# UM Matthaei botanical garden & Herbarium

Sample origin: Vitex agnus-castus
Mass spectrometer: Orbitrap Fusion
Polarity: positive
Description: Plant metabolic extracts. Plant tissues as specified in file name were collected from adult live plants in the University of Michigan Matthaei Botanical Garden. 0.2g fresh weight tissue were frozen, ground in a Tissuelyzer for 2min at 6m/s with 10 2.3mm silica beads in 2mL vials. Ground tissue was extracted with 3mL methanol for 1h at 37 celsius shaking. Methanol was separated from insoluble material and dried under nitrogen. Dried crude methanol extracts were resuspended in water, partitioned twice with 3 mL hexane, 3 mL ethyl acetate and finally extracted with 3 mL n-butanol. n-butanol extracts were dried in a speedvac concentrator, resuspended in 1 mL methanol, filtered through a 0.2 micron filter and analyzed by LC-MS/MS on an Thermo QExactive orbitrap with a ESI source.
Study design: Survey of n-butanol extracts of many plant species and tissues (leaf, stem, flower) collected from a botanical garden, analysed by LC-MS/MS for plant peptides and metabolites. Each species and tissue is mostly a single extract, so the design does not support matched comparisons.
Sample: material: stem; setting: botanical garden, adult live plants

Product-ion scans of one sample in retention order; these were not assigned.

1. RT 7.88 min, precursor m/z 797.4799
strong (>30%): 401.2295 419.2402 797.4799
medium (5-30%): 184.0740 359.2188
weak (<5%): 341.2084 519.2928

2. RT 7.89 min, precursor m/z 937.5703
strong (>30%): 404.1969 492.2124 599.2490 627.2447 659.2708
medium (5-30%): 253.1332 432.1922 460.1852 523.2321 609.2364 937.5723
weak (<5%): 400.1660 491.2054 549.2156 565.2482 571.2509 641.2511

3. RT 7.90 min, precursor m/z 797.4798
strong (>30%): 401.2299 419.2406 797.4803
medium (5-30%): 184.0733 401.1789
weak (<5%): 562.4968 668.0015 737.4549

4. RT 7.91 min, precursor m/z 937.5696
strong (>30%): 404.1963 492.2126 599.2506 627.2443 659.2697
medium (5-30%): 253.1333 432.1922 460.1875 523.2343 609.2364 937.5741
weak (<5%): 522.2299 549.2158 577.2059 581.2346 659.3556

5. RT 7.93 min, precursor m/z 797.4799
strong (>30%): 184.0732 401.2285 419.2402 797.4841
medium (5-30%): 670.6139 746.0662 746.3726
weak (<5%): 428.4055

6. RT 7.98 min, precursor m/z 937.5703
strong (>30%): 404.1963 492.2125 599.2496 627.2446 659.2702
medium (5-30%): 253.1338 432.1919 460.1859 523.2337 609.2336 937.5792
weak (<5%): 431.1832 581.2408 659.3549

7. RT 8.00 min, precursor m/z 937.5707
strong (>30%): 492.2126 599.2495 627.2445 659.2697 937.5782
medium (5-30%): 400.1667 404.1969 432.1933 460.1874 523.2333 609.2310
weak (<5%): 253.1334 539.2266 540.2400 641.2589 659.3598

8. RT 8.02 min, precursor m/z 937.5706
strong (>30%): 404.1969 492.2125 599.2491 627.2451 659.2693 937.5818
medium (5-30%): 253.1333 400.1636 432.1922 460.1873 523.2344 609.2297 641.2615 659.3613
weak (<5%): 431.1814 491.2036 581.2379 681.3417

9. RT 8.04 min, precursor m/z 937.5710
strong (>30%): 404.1965 492.2129 599.2501 627.2446 659.2697 937.5825
medium (5-30%): 253.1333 432.1910 460.1865 523.2354 609.2365 641.2611 659.3668
weak (<5%): 539.2300 549.2145 681.3452

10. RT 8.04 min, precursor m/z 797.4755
strong (>30%): 401.2298 419.2409
medium (5-30%): 184.0737 346.8087 519.2919 746.2428
weak (<5%): 433.0615

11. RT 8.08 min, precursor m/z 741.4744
strong (>30%): 395.2397 741.4753
medium (5-30%): 209.1148 369.2247 555.3495 581.3671 600.5069
weak (<5%): 67.0548 78.8976 81.0704 95.0861 123.1176 135.1167 175.1473 183.0991 297.1296 299.1573 306.2785 307.2824 337.2737 338.2785 369.2721

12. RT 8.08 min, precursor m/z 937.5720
strong (>30%): 404.1968 492.2126 599.2491 627.2446 659.2704 937.5811
medium (5-30%): 253.1330 432.1916 460.1864 523.2341 609.2315 681.3424 747.3535
weak (<5%): 354.4032 400.1639 492.2851 505.2216 539.2379 565.2499 577.2068 659.3629 930.5399

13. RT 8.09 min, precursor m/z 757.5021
strong (>30%): 184.0732 757.5005
medium (5-30%): 185.0767

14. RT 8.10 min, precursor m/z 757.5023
strong (>30%): 184.0732 757.4962
medium (5-30%): 185.0766

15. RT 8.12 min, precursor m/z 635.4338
strong (>30%): 177.0882 193.1196 207.0988 223.1300 253.1406
medium (5-30%): 131.1068 163.0727 179.1040 209.1145 239.1252 369.2228
weak (<5%): 59.0498 251.1242 255.1560 269.1718 285.1673 325.1982

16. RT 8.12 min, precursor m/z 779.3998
strong (>30%): 137.0596 203.0701 339.1223 357.1326
medium (5-30%): 146.9814 175.0751 184.0731 215.0699 311.1268 497.3091 596.4713
weak (<5%): 86.0971 95.0858 523.3220 747.3756

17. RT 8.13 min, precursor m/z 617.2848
strong (>30%): 177.0882 193.1196 223.1301 617.2842
medium (5-30%): 59.0499 131.1067 207.0989 253.1406 269.1719 277.1176
weak (<5%): 517.1957

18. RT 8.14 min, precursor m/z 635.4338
strong (>30%): 177.0883 179.1039 193.1197 207.0988 223.1300 253.1407
medium (5-30%): 131.1069 163.0727 209.1146 239.1250 251.1248 255.1564 369.2246
weak (<5%): 59.0499 269.1365 269.1716 285.1657 293.1714 297.1665 325.1982 339.2130

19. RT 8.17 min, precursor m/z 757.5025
strong (>30%): 184.0732 757.5001
medium (5-30%): 185.0768

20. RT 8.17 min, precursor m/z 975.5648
strong (>30%): 975.5633
medium (5-30%): 681.3441 697.3394
weak (<5%): 150.0813 276.7315 335.2562 347.0933 519.2969 535.2862 620.3798 685.3135 813.5129

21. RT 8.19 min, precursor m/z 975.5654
strong (>30%): 975.5632
medium (5-30%): 681.3439 697.3385
weak (<5%): 145.0499 190.1762 215.8901 233.1909 347.0964 405.1374 519.2916 535.2869 581.0845 588.1331 813.5096 943.4985

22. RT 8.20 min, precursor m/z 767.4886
strong (>30%): 413.2506 767.4902
medium (5-30%): 227.1254 377.2307 395.2393 463.3032 563.3551 599.3763
weak (<5%): 58.0558 82.9223 100.0558 193.1190 209.1138 223.1295 353.2307 364.8592 454.7329 461.5359 489.2470 670.6599

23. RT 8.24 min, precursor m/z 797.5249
strong (>30%): 519.2925 797.5139
medium (5-30%): 401.2294 419.2394
weak (<5%): 127.0388 184.0737 243.0831 303.2312 335.2574 747.5255

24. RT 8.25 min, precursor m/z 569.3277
strong (>30%): 423.2324 569.3262
medium (5-30%): 509.3060

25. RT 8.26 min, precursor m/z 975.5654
strong (>30%): 975.5624
medium (5-30%): 681.3439 697.3417
weak (<5%): 123.1444 201.9785 352.8154 454.6718 459.1189 494.5735 519.2906 535.2883 625.7189 747.5541 813.5146 831.5774 955.7196

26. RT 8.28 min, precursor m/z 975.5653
strong (>30%): 975.5629
medium (5-30%): 681.3480 697.3409
weak (<5%): 74.0427 91.8799 120.9144 257.1373 269.9703 329.0211 439.4113 624.3042 813.5123 845.9952

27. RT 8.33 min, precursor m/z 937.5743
strong (>30%): 404.1967 492.2129 599.2500 627.2448 659.2695 937.5828
medium (5-30%): 432.1926 460.1853 523.2331 609.2339 659.3654 681.3454
weak (<5%): 253.1321 431.1840 491.1999 539.2255 577.2086 775.5229

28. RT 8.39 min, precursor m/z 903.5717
strong (>30%): 903.5732
medium (5-30%): 177.0889 191.1069 207.0995 223.1303 253.1400 283.1493 329.1929 407.2781 519.2914 565.2437 607.2424 625.2609 625.3538 747.6417
weak (<5%): 147.0439 243.8873 624.2557 645.3360 661.3021 710.9490 724.3920

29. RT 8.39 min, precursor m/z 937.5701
strong (>30%): 492.2124 599.2490 627.2444 659.2701
medium (5-30%): 404.1956 432.1933 460.1859 523.2337 609.2341 627.1415 937.5719
weak (<5%): 83.0859 253.1330 400.1652 491.2008 492.2855 539.2302 549.2153 581.2415 641.2540 699.5240

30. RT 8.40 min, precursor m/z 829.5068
strong (>30%): 519.2922 578.3061 591.3133 647.3749 701.4235 702.4302 811.4946 829.5048
medium (5-30%): 185.0418 301.0890 371.1668 373.1093 385.1836 425.2141 483.3459 533.2723 551.2834 605.3280 662.4001 691.4026 719.4334 743.4295

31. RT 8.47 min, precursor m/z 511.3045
strong (>30%): 511.3027
medium (5-30%): 83.0725 197.8659 264.2225 335.6555 363.7091 470.1663 488.1729
weak (<5%): 50.0423 75.0468
